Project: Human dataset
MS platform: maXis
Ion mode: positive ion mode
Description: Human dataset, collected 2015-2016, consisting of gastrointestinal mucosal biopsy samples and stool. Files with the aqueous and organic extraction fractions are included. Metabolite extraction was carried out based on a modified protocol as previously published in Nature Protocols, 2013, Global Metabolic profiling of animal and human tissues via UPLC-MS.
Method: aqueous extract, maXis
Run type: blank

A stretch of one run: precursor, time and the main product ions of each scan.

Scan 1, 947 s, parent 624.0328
477.9887 Th, 6 / 540.0051 Th, 13 / 558.0139 Th, 5 / 622.0289 Th, 100

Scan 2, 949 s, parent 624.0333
477.9879 Th, 6 / 540.0046 Th, 14 / 558.0148 Th, 5 / 622.0290 Th, 100

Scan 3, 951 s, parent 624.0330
477.9873 Th, 6 / 540.0055 Th, 13 / 622.0289 Th, 100

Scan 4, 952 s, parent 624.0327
393.9687 Th, 4 / 477.9885 Th, 6 / 540.0045 Th, 15 / 558.0143 Th, 4 / 622.0288 Th, 100

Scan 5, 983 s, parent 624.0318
477.9867 Th, 5 / 540.0044 Th, 12 / 622.0287 Th, 100

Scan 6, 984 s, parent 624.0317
477.9872 Th, 6 / 540.0051 Th, 13 / 558.0134 Th, 5 / 622.0284 Th, 100

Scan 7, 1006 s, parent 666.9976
540.0029 Th, 11 / 622.0268 Th, 100 / 623.0312 Th, 13

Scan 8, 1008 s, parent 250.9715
54.9200 Th, 8 / 99.9835 Th, 8 / 105.0701 Th, 8 / 113.9612 Th, 13 / 114.9650 Th, 7 / 115.9325 Th, 9 / 115.9592 Th, 100 / 115.9988 Th, 13 / 116.9621 Th, 10 / 117.9571 Th, 9 / 133.9690 Th, 34 / 144.9130 Th, 7 / 148.0936 Th, 9 / 178.9718 Th, 8 / 185.8253 Th, 8 / 185.9269 Th, 8 / 208.2038 Th, 8 / 238.9355 Th, 9

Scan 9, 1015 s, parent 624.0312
477.9876 Th, 6 / 540.0044 Th, 12 / 622.0287 Th, 100

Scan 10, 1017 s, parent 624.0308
477.9876 Th, 4 / 540.0045 Th, 12 / 558.0137 Th, 4 / 622.0284 Th, 100

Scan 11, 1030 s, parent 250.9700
93.0717 Th, 8 / 97.9514 Th, 10 / 99.9624 Th, 9 / 108.9916 Th, 9 / 113.9638 Th, 15 / 115.9579 Th, 100 / 116.9492 Th, 13 / 122.9464 Th, 8 / 133.9682 Th, 35 / 150.0205 Th, 12 / 151.9084 Th, 8 / 164.9944 Th, 12 / 167.9122 Th, 10 / 185.9236 Th, 18 / 206.9322 Th, 9 / 209.9224 Th, 8 / 211.9796 Th, 8 / 224.9240 Th, 12

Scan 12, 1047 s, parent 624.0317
477.9882 Th, 5 / 540.0046 Th, 13 / 622.0287 Th, 100

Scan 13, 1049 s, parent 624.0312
477.9883 Th, 4 / 540.0045 Th, 11 / 622.0288 Th, 100

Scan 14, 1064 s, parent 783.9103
102.0517 Th, 21 / 104.0522 Th, 22 / 120.0797 Th, 100 / 129.0621 Th, 17 / 129.1011 Th, 67 / 136.0758 Th, 22 / 143.1199 Th, 22 / 155.1175 Th, 16 / 159.0872 Th, 25 / 187.1434 Th, 18 / 207.1137 Th, 20 / 213.0793 Th, 16 / 229.0827 Th, 19 / 418.1824 Th, 16 / 484.1470 Th, 19 / 510.2556 Th, 16 / 514.2855 Th, 17 / 724.4102 Th, 19

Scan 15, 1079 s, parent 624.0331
477.9878 Th, 5 / 540.0048 Th, 11 / 558.0148 Th, 5 / 622.0289 Th, 100

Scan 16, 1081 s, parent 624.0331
477.9881 Th, 6 / 540.0055 Th, 13 / 558.0164 Th, 4 / 622.0289 Th, 100

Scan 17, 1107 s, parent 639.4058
141.0131 Th, 10 / 158.9631 Th, 8 / 173.0101 Th, 8 / 183.1016 Th, 8 / 192.0385 Th, 8 / 220.9297 Th, 9 / 221.8525 Th, 10 / 233.1518 Th, 9 / 244.8468 Th, 8 / 286.7524 Th, 9 / 322.1493 Th, 9 / 326.2078 Th, 8 / 335.0157 Th, 7 / 528.9415 Th, 8 / 541.9582 Th, 9 / 557.2662 Th, 8 / 603.0821 Th, 8 / 639.4060 Th, 100

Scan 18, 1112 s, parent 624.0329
477.9884 Th, 5 / 540.0056 Th, 14 / 558.0151 Th, 4 / 622.0297 Th, 100

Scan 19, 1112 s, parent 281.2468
109.1000 Th, 11 / 119.9631 Th, 7 / 121.0286 Th, 19 / 132.0695 Th, 8 / 133.9700 Th, 8 / 134.0984 Th, 7 / 136.0696 Th, 7 / 143.0053 Th, 7 / 149.0226 Th, 100 / 150.0244 Th, 14 / 151.0257 Th, 10 / 153.1190 Th, 7 / 167.0357 Th, 6 / 190.8779 Th, 7 / 195.1028 Th, 6 / 200.8672 Th, 6 / 207.8917 Th, 8 / 228.8962 Th, 6

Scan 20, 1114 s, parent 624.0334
477.9873 Th, 4 / 540.0050 Th, 13 / 558.0151 Th, 6 / 622.0289 Th, 100

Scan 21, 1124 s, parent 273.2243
105.0719 Th, 27 / 111.0803 Th, 26 / 119.0860 Th, 20 / 121.0654 Th, 28 / 123.0795 Th, 19 / 133.0693 Th, 25 / 145.1031 Th, 26 / 146.1047 Th, 19 / 161.1339 Th, 18 / 163.1132 Th, 39 / 175.1143 Th, 17 / 188.1234 Th, 37 / 201.1687 Th, 31 / 203.1444 Th, 20 / 215.1431 Th, 27 / 258.2012 Th, 40 / 259.2036 Th, 16 / 273.2241 Th, 100

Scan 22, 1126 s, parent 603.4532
149.0248 Th, 8 / 149.1340 Th, 8 / 184.8957 Th, 6 / 247.8750 Th, 7 / 258.0323 Th, 8 / 273.0871 Th, 7 / 283.1343 Th, 7 / 301.1529 Th, 10 / 325.8053 Th, 8 / 341.2216 Th, 6 / 351.2486 Th, 7 / 357.1519 Th, 8 / 365.7835 Th, 6 / 380.9351 Th, 8 / 535.1328 Th, 7 / 547.4622 Th, 7 / 557.0476 Th, 7 / 603.4532 Th, 100

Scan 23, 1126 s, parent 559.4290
101.0707 Th, 6 / 163.9172 Th, 9 / 219.8217 Th, 6 / 227.9411 Th, 6 / 265.2570 Th, 6 / 270.0832 Th, 7 / 276.9539 Th, 6 / 277.2153 Th, 6 / 301.2204 Th, 6 / 302.8317 Th, 6 / 317.2334 Th, 6 / 343.9076 Th, 7 / 361.2168 Th, 6 / 418.9926 Th, 6 / 430.1742 Th, 6 / 452.1292 Th, 7 / 527.6090 Th, 7 / 559.4271 Th, 100

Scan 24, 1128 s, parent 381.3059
109.1059 Th, 63 / 149.0592 Th, 58 / 168.0126 Th, 66 / 190.0017 Th, 58 / 199.0026 Th, 71 / 214.1158 Th, 61 / 214.2589 Th, 98 / 216.0545 Th, 65 / 233.8984 Th, 56 / 235.0840 Th, 72 / 247.2503 Th, 56 / 263.1157 Th, 60 / 280.1429 Th, 68 / 290.1249 Th, 58 / 315.7173 Th, 62 / 359.9760 Th, 59 / 379.2156 Th, 57 / 379.2837 Th, 100

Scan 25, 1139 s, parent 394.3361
94.0639 Th, 2 / 128.9485 Th, 2 / 134.0923 Th, 15 / 135.0503 Th, 2 / 149.0197 Th, 2 / 184.9767 Th, 3 / 203.1676 Th, 3 / 241.1135 Th, 2 / 259.2613 Th, 2 / 264.2330 Th, 2 / 270.0908 Th, 2 / 281.2107 Th, 2 / 298.1220 Th, 2 / 322.2397 Th, 3 / 323.2507 Th, 6 / 323.3629 Th, 2 / 325.3569 Th, 2 / 394.3358 Th, 100

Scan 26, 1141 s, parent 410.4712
107.0601 Th, 9 / 109.1038 Th, 8 / 162.9075 Th, 7 / 176.9858 Th, 9 / 177.0837 Th, 7 / 179.0066 Th, 7 / 184.0710 Th, 9 / 184.1358 Th, 9 / 214.2475 Th, 8 / 242.2864 Th, 19 / 255.0470 Th, 7 / 263.8903 Th, 7 / 269.0854 Th, 7 / 327.1705 Th, 7 / 349.1805 Th, 11 / 365.1869 Th, 7 / 406.7061 Th, 7 / 410.4720 Th, 100

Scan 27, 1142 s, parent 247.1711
56.9656 Th, 9 / 107.0623 Th, 11 / 124.0886 Th, 100 / 125.0908 Th, 12 / 126.9668 Th, 8 / 145.9689 Th, 11 / 148.0886 Th, 58 / 149.0737 Th, 11 / 163.0991 Th, 12 / 165.1212 Th, 8 / 166.1187 Th, 9 / 189.1148 Th, 13 / 206.1462 Th, 10 / 230.1484 Th, 11 / 230.8983 Th, 9 / 231.0916 Th, 10 / 232.8779 Th, 9 / 234.0716 Th, 10

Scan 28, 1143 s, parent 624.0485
393.9777 Th, 5 / 477.9998 Th, 7 / 540.0176 Th, 16 / 558.0281 Th, 5 / 622.0442 Th, 100

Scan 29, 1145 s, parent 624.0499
393.9796 Th, 5 / 456.0020 Th, 4 / 478.0015 Th, 8 / 540.0200 Th, 15 / 558.0322 Th, 5 / 622.0462 Th, 100

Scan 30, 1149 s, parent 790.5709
91.0559 Th, 11 / 98.1031 Th, 10 / 107.0848 Th, 11 / 121.1001 Th, 14 / 124.1222 Th, 10 / 137.1362 Th, 10 / 184.0720 Th, 13 / 197.1191 Th, 10 / 265.2211 Th, 10 / 305.2332 Th, 10 / 341.3148 Th, 17 / 352.2874 Th, 21 / 392.2294 Th, 13 / 603.5408 Th, 14 / 605.1016 Th, 11 / 605.5607 Th, 100 / 606.5621 Th, 61 / 607.5534 Th, 15

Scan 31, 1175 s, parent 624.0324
477.9895 Th, 7 / 540.0046 Th, 15 / 558.0167 Th, 6 / 622.0289 Th, 100

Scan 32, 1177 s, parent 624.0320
477.9889 Th, 6 / 540.0043 Th, 15 / 558.0156 Th, 4 / 622.0291 Th, 100
